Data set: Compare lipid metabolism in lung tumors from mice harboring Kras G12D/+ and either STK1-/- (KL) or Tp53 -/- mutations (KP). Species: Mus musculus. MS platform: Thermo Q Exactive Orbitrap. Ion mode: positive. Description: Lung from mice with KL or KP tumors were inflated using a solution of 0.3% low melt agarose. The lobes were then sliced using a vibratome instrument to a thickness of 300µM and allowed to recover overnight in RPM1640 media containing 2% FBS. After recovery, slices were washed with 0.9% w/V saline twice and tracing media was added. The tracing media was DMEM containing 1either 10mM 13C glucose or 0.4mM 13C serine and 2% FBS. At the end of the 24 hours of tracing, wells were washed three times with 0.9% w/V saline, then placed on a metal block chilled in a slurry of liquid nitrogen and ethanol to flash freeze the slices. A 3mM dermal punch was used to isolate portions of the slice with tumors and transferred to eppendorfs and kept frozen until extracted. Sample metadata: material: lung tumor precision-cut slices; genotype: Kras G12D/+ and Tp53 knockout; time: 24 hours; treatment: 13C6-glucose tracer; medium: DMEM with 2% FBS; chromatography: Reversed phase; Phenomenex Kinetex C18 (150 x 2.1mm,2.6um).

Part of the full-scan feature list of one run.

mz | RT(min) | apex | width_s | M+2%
958.852 | 15.77 | 6.6e5 | 29 | -
1782.479 | 15.77 | 6.4e5 | 11 | -
952.796 | 15.78 | 1.6e6 | 19 | -
934.879 | 15.78 | 1.2e6 | 46 | -
820.730 | 15.79 | 3.8e6 | 26 | -
672.665 | 15.80 | 1.1e6 | 8 | -
691.679 | 15.80 | 1.0e6 | 7 | -
901.803 | 15.80 | 7.1e5 | 19 | -
935.789 | 15.80 | 8.9e5 | 21 | -
659.597 | 15.80 | 6.7e5 | 11 | -
695.638 | 15.80 | 6.5e5 | 11 | -
976.833 | 15.81 | 4.5e6 | 23 | -
1030.880 | 15.81 | 1.3e6 | 21 | -
898.727 | 15.81 | 1.3e6 | 11 | -
1703.508 | 15.81 | 1.0e6 | 25 | -
831.766 | 15.81 | 1.0e6 | 6 | -
965.811 | 15.81 | 9.9e5 | 20 | -
945.722 | 15.81 | 9.4e5 | 19 | -
1494.027 | 15.81 | 7.3e5 | 10 | -
944.826 | 15.81 | 6.3e5 | 4 | -
1019.780 | 15.82 | 4.1e6 | 10 | 24
1017.774 | 15.82 | 2.6e6 | 10 | -
697.645 | 15.82 | 9.9e5 | 6 | -
1476.995 | 15.82 | 9.5e5 | 12 | -
931.773 | 15.82 | 9.4e5 | 19 | -
823.679 | 15.82 | 8.5e5 | 22 | -
829.762 | 15.82 | 6.7e5 | 12 | -
718.575 | 15.82 | 6.4e5 | 3 | -
977.836 | 15.84 | 3.0e6 | 21 | -
780.744 | 15.84 | 1.2e6 | 15 | -
1016.771 | 15.85 | 3.2e6 | 10 | -
600.507 | 15.85 | 2.2e6 | 11 | -
933.846 | 15.85 | 7.9e5 | 14 | -
1451.997 | 15.86 | 6.3e6 | 9 | 46
601.519 | 15.86 | 4.3e6 | 10 | -
623.504 | 15.86 | 8.0e5 | 12 | -
814.671 | 15.87 | 4.8e6 | 7 | 16
1018.777 | 15.87 | 1.1e6 | 11 | -
901.737 | 15.87 | 7.8e5 | 8 | -
900.704 | 15.88 | 1.3e6 | 26 | 22
1705.515 | 15.88 | 7.1e5 | 18 | -
897.755 | 15.90 | 3.6e6 | 26 | -
1473.978 | 15.90 | 3.2e6 | 11 | 51
869.795 | 15.93 | 7.8e5 | 18 | -
839.817 | 15.93 | 6.4e5 | 19 | -
824.656 | 15.93 | 9.2e5 | 8 | -
820.784 | 15.93 | 7.6e5 | 30 | -
750.713 | 15.93 | 6.4e5 | 20 | -
868.760 | 15.95 | 1.4e6 | 6 | 18
804.744 | 15.96 | 8.5e5 | 11 | -
838.738 | 15.96 | 7.9e5 | 15 | -
890.743 | 15.96 | 6.6e5 | 6 | -
935.883 | 15.97 | 7.9e5 | 41 | -
856.766 | 15.98 | 6.1e6 | 18 | -
859.714 | 15.98 | 2.6e6 | 16 | 18
947.710 | 15.98 | 9.2e5 | 20 | -
652.624 | 15.98 | 8.5e5 | 9 | -
825.659 | 15.98 | 7.9e5 | 9 | -
892.779 | 15.98 | 7.5e5 | 17 | -
932.776 | 15.98 | 7.2e5 | 22 | -
509.493 | 16.00 | 1.8e6 | 14 | -
837.734 | 16.00 | 1.1e6 | 16 | -
551.504 | 16.01 | 5.4e6 | 20 | -
950.720 | 16.01 | 1.3e6 | 20 | -
870.799 | 16.01 | 6.7e5 | 24 | -
1684.463 | 16.04 | 3.6e6 | 14 | 68
891.797 | 16.04 | 1.7e6 | 19 | -
878.780 | 16.05 | 5.4e6 | 18 | 19
951.723 | 16.05 | 7.4e5 | 18 | -
1419.008 | 16.05 | 6.3e5 | 7 | -
552.507 | 16.06 | 2.2e6 | 17 | -
871.706 | 16.06 | 1.8e6 | 16 | -
860.770 | 16.06 | 1.3e6 | 15 | -
857.768 | 16.06 | 1.2e6 | 16 | -
921.830 | 16.06 | 6.6e5 | 17 | -
564.543 | 16.07 | 1.7e6 | 31 | -
577.509 | 16.07 | 9.0e5 | 8 | -
892.800 | 16.08 | 1.0e6 | 17 | -
870.703 | 16.09 | 5.3e6 | 17 | -
838.815 | 16.09 | 2.5e6 | 31 | -
720.650 | 16.09 | 2.1e6 | 9 | 19
961.833 | 16.09 | 8.5e5 | 19 | -
872.709 | 16.09 | 8.0e5 | 7 | -
723.661 | 16.10 | 8.4e5 | 9 | -
1679.508 | 16.11 | 5.9e6 | 14 | 67
627.535 | 16.11 | 2.1e6 | 11 | 18
819.780 | 16.11 | 1.4e6 | 28 | -
1500.998 | 16.11 | 1.4e6 | 9 | -
1012.927 | 16.11 | 9.2e5 | 39 | -
518.369 | 16.11 | 8.6e5 | 151 | -
1735.569 | 16.11 | 6.7e5 | 13 | -
890.792 | 16.12 | 3.1e6 | 18 | -
876.705 | 16.12 | 2.6e6 | 15 | -
1498.049 | 16.12 | 6.8e5 | 7 | -
981.868 | 16.13 | 5.2e6 | 70 | -
666.676 | 16.13 | 2.4e6 | 6 | -
908.840 | 16.13 | 1.6e6 | 22 | -
920.828 | 16.13 | 1.0e6 | 7 | -
811.758 | 16.13 | 8.5e5 | 11 | -
1495.039 | 16.14 | 3.5e6 | 8 | 50
1478.012 | 16.14 | 2.7e6 | 7 | 59
1499.994 | 16.14 | 1.5e6 | 8 | -
600.507 | 16.14 | 1.1e6 | 8 | -
1502.000 | 16.14 | 9.5e5 | 7 | -
873.694 | 16.14 | 1.6e6 | 18 | -
862.785 | 16.14 | 1.4e6 | 15 | -
1736.573 | 16.16 | 8.6e5 | 10 | 40
749.548 | 16.17 | 1.4e6 | 5 | -
563.540 | 16.18 | 3.6e6 | 38 | -
958.823 | 16.18 | 3.3e6 | 21 | 35
930.783 | 16.18 | 2.4e6 | 15 | -
699.596 | 16.18 | 1.7e6 | 7 | -
810.755 | 16.18 | 1.7e6 | 15 | -
604.538 | 16.18 | 6.6e5 | 20 | -
933.731 | 16.19 | 9.4e5 | 15 | -
881.780 | 16.20 | 9.6e5 | 17 | -
892.678 | 16.21 | 7.2e5 | 10 | -
982.872 | 16.21 | 1.9e6 | 73 | -
874.698 | 16.21 | 1.2e6 | 15 | -
830.724 | 16.21 | 1.0e6 | 15 | -
700.599 | 16.21 | 7.4e5 | 7 | -
929.779 | 16.24 | 6.3e6 | 16 | -
910.787 | 16.24 | 3.0e6 | 24 | -
925.762 | 16.24 | 6.3e5 | 10 | -
907.837 | 16.25 | 3.6e6 | 32 | -
538.528 | 16.25 | 1.5e6 | 35 | -
893.798 | 16.25 | 1.2e6 | 23 | -
1531.396 | 16.25 | 7.1e5 | 7 | 73
833.734 | 16.27 | 1.3e6 | 10 | -
603.535 | 16.28 | 1.1e6 | 48 | -
891.778 | 16.28 | 9.0e5 | 41 | -
912.828 | 16.28 | 6.3e6 | 28 | -
700.658 | 16.28 | 4.1e6 | 7 | 16
682.689 | 16.28 | 2.5e6 | 8 | 71
909.788 | 16.28 | 2.3e6 | 24 | -
664.679 | 16.29 | 1.8e6 | 8 | -
686.703 | 16.29 | 6.9e5 | 8 | 54
841.765 | 16.30 | 1.6e6 | 31 | -
666.686 | 16.30 | 1.3e6 | 6 | 49
1581.411 | 16.32 | 6.5e5 | 8 | -
537.524 | 16.34 | 3.2e6 | 39 | -
913.762 | 16.34 | 1.8e6 | 21 | -
1001.739 | 16.34 | 1.8e6 | 13 | -
1446.026 | 16.34 | 1.4e6 | 15 | -
570.524 | 16.34 | 1.2e6 | 5 | -
566.559 | 16.34 | 8.9e5 | 20 | -
585.524 | 16.34 | 6.4e5 | 15 | -
915.777 | 16.34 | 2.7e6 | 27 | -
997.727 | 16.34 | 1.7e6 | 13 | 32
636.665 | 16.34 | 1.6e6 | 8 | 34
952.833 | 16.35 | 2.5e6 | 56 | -
1427.997 | 16.35 | 1.4e6 | 16 | 61
1449.978 | 16.35 | 7.9e5 | 14 | -
1000.736 | 16.36 | 2.9e6 | 12 | -
1445.023 | 16.36 | 1.7e6 | 14 | -
1016.709 | 16.36 | 8.1e5 | 10 | -
994.777 | 16.37 | 6.3e6 | 12 | -
913.832 | 16.37 | 1.6e6 | 27 | -
686.681 | 16.37 | 1.6e6 | 8 | 23
892.834 | 16.37 | 6.9e5 | 23 | -
704.692 | 16.38 | 2.8e6 | 8 | 19
953.836 | 16.38 | 1.8e6 | 58 | -
565.556 | 16.38 | 1.8e6 | 26 | -
1447.030 | 16.39 | 7.2e5 | 8 | -
894.800 | 16.39 | 7.0e5 | 19 | -
983.881 | 16.40 | 8.8e5 | 29 | -
998.790 | 16.41 | 1.8e6 | 12 | -
920.719 | 16.41 | 3.2e6 | 21 | -
923.710 | 16.41 | 2.6e6 | 25 | -
998.817 | 16.42 | 4.6e6 | 37 | 33
943.758 | 16.42 | 4.5e6 | 14 | -
954.760 | 16.42 | 2.9e6 | 20 | -
926.720 | 16.42 | 2.5e6 | 29 | -
940.808 | 16.42 | 2.3e6 | 17 | -
863.747 | 16.42 | 1.9e6 | 22 | -
849.695 | 16.42 | 1.8e6 | 20 | 21
1051.914 | 16.42 | 1.8e6 | 17 | -
874.727 | 16.42 | 1.5e6 | 13 | -
969.732 | 16.42 | 1.1e6 | 22 | -
853.769 | 16.42 | 1.0e6 | 12 | -
883.749 | 16.42 | 9.1e5 | 23 | -
881.759 | 16.42 | 7.9e5 | 15 | -
870.832 | 16.42 | 7.6e5 | 10 | 62
684.614 | 16.42 | 7.2e5 | 10 | -
1002.742 | 16.42 | 7.2e5 | 10 | -
1784.495 | 16.42 | 6.6e5 | 8 | -
917.785 | 16.42 | 6.6e5 | 16 | -
864.801 | 16.43 | 1.0e6 | 21 | -
907.773 | 16.43 | 6.7e5 | 24 | -
956.864 | 16.43 | 6.6e5 | 5 | -
919.717 | 16.44 | 5.3e6 | 22 | -
712.603 | 16.44 | 1.4e6 | 26 | 19
924.774 | 16.44 | 1.3e6 | 24 | -
950.721 | 16.44 | 7.9e5 | 10 | -
953.757 | 16.45 | 4.2e6 | 21 | -
951.811 | 16.45 | 3.5e6 | 23 | -
941.809 | 16.45 | 2.1e6 | 13 | 24
852.704 | 16.45 | 2.1e6 | 18 | 19
625.519 | 16.45 | 1.1e6 | 17 | -
914.765 | 16.45 | 1.1e6 | 24 | -
